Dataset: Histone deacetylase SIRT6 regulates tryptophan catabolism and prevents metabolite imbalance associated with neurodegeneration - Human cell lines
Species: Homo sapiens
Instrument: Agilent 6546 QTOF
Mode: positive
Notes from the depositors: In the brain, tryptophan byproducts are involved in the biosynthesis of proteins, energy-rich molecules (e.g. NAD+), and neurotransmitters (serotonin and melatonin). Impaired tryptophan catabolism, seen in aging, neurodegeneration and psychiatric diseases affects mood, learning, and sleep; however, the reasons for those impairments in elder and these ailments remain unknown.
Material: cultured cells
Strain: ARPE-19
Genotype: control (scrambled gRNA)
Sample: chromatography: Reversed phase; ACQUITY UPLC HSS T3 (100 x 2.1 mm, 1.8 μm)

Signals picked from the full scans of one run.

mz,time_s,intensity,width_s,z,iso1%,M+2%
277.104,315,5.9e4,8,1,15,14
136.112,315,1.8e4,13,-,-,-
285.278,317,2.0e4,261,1,26,-
453.342,319,6.4e4,6,1,29,-
163.013,319,6.2e4,6,-,-,-
348.248,319,3.0e4,8,1,24,-
344.253,319,2.0e4,8,-,-,-
491.298,319,1.9e4,5,-,-,-
203.138,320,3.8e4,8,1,18,-
141.031,320,3.0e4,8,-,-,-
383.250,320,1.8e4,5,-,-,-
135.101,322,1.2e5,8,1,9,-
115.075,322,3.8e4,9,-,-,-
141.958,322,3.4e4,180,-,-,-
57.070,322,3.3e4,227,-,-,-
173.057,322,2.1e4,8,-,-,-
152.128,322,1.9e4,8,-,-,-
229.154,323,7.7e4,10,1,13,-
247.128,325,7.3e4,9,1,12,-
320.123,325,3.8e4,9,1,19,-
351.100,327,3.3e4,8,1,18,-
300.191,328,2.0e4,9,-,-,-
182.985,330,4.6e4,178,-,-,-
280.960,334,5.2e4,158,-,-,-
305.134,334,1.9e4,8,-,-,-
318.165,335,2.5e4,8,1,18,-
146.117,339,1.1e5,8,1,9,-
73.532,339,7.6e4,175,-,-,-
169.047,339,6.1e4,8,1,7,-
129.054,339,4.5e4,8,1,18,-
147.065,339,2.5e4,8,-,-,-
111.044,339,1.8e4,8,-,-,-
127.039,342,5.6e4,10,1,6,-
244.154,342,2.4e4,9,-,-,-
102.091,344,3.4e4,8,-,-,-
82.026,344,1.9e4,149,-,-,-
275.110,345,7.6e4,8,1,15,-
61.039,345,7.6e4,155,-,-,-
276.180,347,1.5e5,8,1,17,-
367.149,347,2.0e4,33,1,25,-
302.207,347,1.9e4,15,-,-,-
183.099,348,1.2e5,9,1,9,-
202.086,348,7.9e4,8,1,16,-
304.150,348,7.8e4,9,-,-,-
143.106,348,4.6e4,9,1,10,-
130.159,349,8.7e4,8,1,9,-
203.138,349,5.6e4,9,1,11,-
264.093,349,3.2e4,8,2,28,-
213.073,349,3.2e4,6,-,-,-
173.078,349,2.1e4,66,-,-,-
253.118,352,7.3e4,8,1,17,-
243.170,352,4.2e4,9,1,15,-
301.473,353,1.2e5,159,-,-,-
136.061,353,6.9e4,172,-,-,-
415.175,353,5.3e4,8,1,20,7
247.128,353,2.4e4,9,-,-,-
320.078,353,1.9e4,8,-,-,-
229.118,356,2.6e4,8,-,-,-
285.105,356,1.8e4,9,-,-,-
348.176,356,1.8e4,21,1,25,-
91.504,358,2.1e4,154,-,-,-
376.170,358,1.9e4,8,-,-,-
439.130,359,1.8e4,8,-,-,-
386.193,361,4.1e4,6,1,16,-
178.053,361,3.7e4,9,1,13,-
200.035,361,3.1e4,9,-,-,-
150.058,361,2.7e4,15,-,-,-
505.657,361,2.6e4,10,2,58,-
494.666,362,8.6e4,8,2,53,-
90.507,362,5.0e4,158,-,-,-
483.207,362,4.7e4,8,1,23,-
988.326,362,2.9e4,8,1,50,16
472.156,364,2.6e4,9,1,29,-
401.250,364,2.5e4,8,-,-,-
217.154,366,4.2e4,6,-,-,-
359.142,367,6.6e4,6,1,17,-
345.144,367,2.8e4,6,1,34,-
559.188,369,8.5e4,9,2,55,-
570.178,369,4.3e4,8,2,51,-
102.091,371,6.7e4,8,-,-,-
294.144,371,4.3e4,6,1,16,-
276.180,371,2.7e4,6,-,-,-
263.142,372,9.4e4,8,1,14,-
357.087,372,7.4e4,8,1,16,-
190.053,372,1.8e4,9,-,-,-
301.170,373,4.8e4,19,-,-,-
136.112,373,3.0e4,9,-,-,-
158.962,373,1.8e4,129,-,-,-
89.507,374,1.4e5,158,-,-,-
601.333,374,1.2e5,24,1,40,-
223.414,374,6.5e4,5,3,29,-
321.987,374,5.9e4,159,-,-,-
334.617,374,2.8e4,5,-,-,-
550.285,374,2.2e4,5,-,-,-
550.486,374,2.1e4,6,-,-,-
550.687,374,1.8e4,6,-,-,-
81.520,376,1.3e5,158,-,-,-
239.236,376,2.3e4,261,-,-,-
313.660,376,1.8e4,5,-,-,-
272.676,377,1.5e5,5,2,31,-
61.007,377,3.8e4,152,-,-,-
334.139,377,2.9e4,6,-,-,-
544.344,377,2.8e4,5,1,30,-
301.672,377,2.1e4,19,-,-,-
234.079,378,1.3e5,9,1,12,6
140.068,378,1.1e5,63,-,-,-
158.003,378,6.8e4,150,1,6,-
144.174,378,5.8e4,6,1,11,-
205.563,378,4.2e4,5,2,28,-
181.083,378,2.3e4,6,-,-,-
410.119,378,2.1e4,5,-,-,-
159.065,381,8.9e4,6,1,11,-
199.057,381,7.7e4,6,-,-,-
113.059,381,3.9e4,8,-,-,-
156.042,381,2.3e4,21,-,-,-
405.569,382,4.6e4,25,-,-,-
448.239,383,4.9e4,5,-,-,-
447.988,383,4.6e4,5,2,44,-
182.079,383,4.3e4,13,-,-,-
597.316,383,1.9e4,5,-,-,-
276.180,384,1.6e5,5,-,-,-
708.358,384,9.8e4,5,2,48,-
566.888,384,9.6e4,5,-,-,-
708.608,384,8.6e4,5,-,-,-
567.088,384,7.7e4,5,-,-,-
566.687,384,7.0e4,5,-,-,-
708.107,384,6.0e4,5,1,32,-
585.287,384,4.9e4,8,1,25,-
244.154,384,4.7e4,5,-,-,-
567.289,384,4.4e4,5,-,-,-
419.189,384,2.4e4,6,-,-,-
567.489,384,2.0e4,5,-,-,-
381.176,384,1.9e4,5,-,-,-
401.202,384,1.8e4,8,-,-,-
508.239,384,1.8e4,5,-,-,-
237.123,386,1.5e5,5,1,14,-
441.212,386,4.9e4,4,-,-,-
943.807,386,4.5e4,5,3,125,-
276.134,386,2.9e4,10,-,-,-
590.710,386,2.9e4,5,-,-,-
267.133,386,2.8e4,5,-,-,-
167.012,386,2.5e4,177,-,-,-
986.310,386,2.5e4,6,1,54,-
125.986,386,2.5e4,175,-,-,-
601.296,386,2.4e4,6,1,43,-
203.138,386,2.2e4,5,-,-,-
590.309,386,2.2e4,6,-,-,-
264.093,386,2.2e4,5,-,-,-
737.885,386,2.1e4,6,2,57,-
590.509,386,2.1e4,6,-,-,-
440.249,386,2.0e4,9,-,-,-
146.060,387,1.2e5,8,1,10,-
130.065,387,1.1e5,9,1,14,-
443.195,387,1.1e5,9,1,23,7
765.003,387,5.0e4,9,1,35,-
221.092,387,4.2e4,8,-,-,-
205.311,387,4.1e4,9,-,-,-
916.180,387,3.6e4,6,1,36,-
346.154,387,3.2e4,6,-,-,-
205.373,387,2.4e4,9,-,-,-
983.511,387,2.3e4,5,-,-,-
983.845,387,2.0e4,5,-,-,-
205.391,387,1.9e4,8,-,-,-
514.202,387,1.8e4,9,-,-,-
173.071,387,1.7e4,8,-,-,-
132.080,388,1.6e5,8,1,11,-
431.168,388,1.4e5,9,1,27,5
435.259,388,1.3e5,5,1,27,-
810.131,388,7.7e4,14,1,32,11
144.080,388,5.9e4,8,1,12,-
667.195,388,4.7e4,8,1,39,29
969.092,388,4.2e4,8,1,55,19
204.089,388,3.9e4,8,2,29,-
364.186,388,3.7e4,6,1,24,-
160.075,388,3.6e4,8,-,-,-
118.065,388,3.5e4,8,-,-,-
407.170,388,3.5e4,8,1,27,-
157.076,388,3.5e4,8,-,-,-
143.073,388,2.7e4,8,-,-,-
632.249,388,2.5e4,6,2,74,-
837.828,388,2.5e4,5,2,74,-
170.060,388,2.4e4,8,-,-,-
205.354,388,2.4e4,9,-,-,-
203.081,388,2.4e4,8,-,-,-
237.087,388,2.2e4,9,-,-,-
320.159,388,1.9e4,8,-,-,-
841.324,388,1.9e4,6,1,53,-
305.021,388,1.8e4,8,-,-,-
379.197,388,1.8e4,6,-,-,-
160.096,389,8.3e4,11,-,-,-
217.154,389,7.9e4,5,-,-,-
510.192,389,2.7e4,10,-,-,-
698.385,391,5.6e4,10,1,43,11
227.089,391,3.1e4,11,1,20,30
472.239,391,2.0e4,9,-,-,-
453.150,391,2.0e4,10,1,33,-
160.133,391,2.0e4,5,-,-,-
618.811,391,2.0e4,5,-,-,-
499.249,391,2.0e4,5,-,-,-
618.560,391,1.8e4,5,2,92,-
